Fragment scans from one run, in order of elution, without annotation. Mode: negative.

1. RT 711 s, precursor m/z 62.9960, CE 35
62.996:100

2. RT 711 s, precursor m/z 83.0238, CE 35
83.024:100 65.013:1 68.000:1 51.995:1 77.053:1 63.917:1

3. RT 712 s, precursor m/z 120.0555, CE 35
120.056:100 61.987:6 94.992:3 65.013:3 79.029:3 94.941:2

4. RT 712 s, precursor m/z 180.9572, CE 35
74.993:100 140.965:44 158.975:18

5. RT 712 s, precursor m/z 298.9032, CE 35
272.924:100 206.952:65 298.904:43 217.149:41 290.956:20 246.945:16 263.911:9 285.907:8 259.925:7 258.945:7

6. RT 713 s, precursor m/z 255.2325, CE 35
255.233:100 214.071:7 241.923:3 74.992:2 172.976:1 228.933:1 148.961:1 215.944:1 242.921:1 241.911:1

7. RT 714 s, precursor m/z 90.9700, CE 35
90.970:100 74.990:7 50.002:4 59.966:1 53.946:1

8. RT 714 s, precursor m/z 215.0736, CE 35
215.074:100 148.961:30 66.965:20 149.116:14 65.957:12 147.100:8 174.940:7 192.951:6 144.008:5 144.000:5

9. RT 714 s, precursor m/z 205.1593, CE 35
205.159:100 74.992:1 148.961:1 189.128:1 125.898:1

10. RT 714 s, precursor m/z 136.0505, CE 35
136.051:100 118.040:32 96.032:32 95.024:30 109.040:28 67.029:22 133.984:20 110.084:17 77.964:16

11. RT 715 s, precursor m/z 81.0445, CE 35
81.045:100 65.013:16 64.018:5 73.936:1

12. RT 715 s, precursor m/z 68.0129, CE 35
68.013:100 50.002:38 65.997:3

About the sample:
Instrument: Q Exactive
This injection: material: standard mix of compounds in water; run type: standard; method: HILIC negative mode DDA; sample source: Standards; chromatography: HILIC; SeQuant ZIC- pHILIC (150 x 2.1mm,5um)
Data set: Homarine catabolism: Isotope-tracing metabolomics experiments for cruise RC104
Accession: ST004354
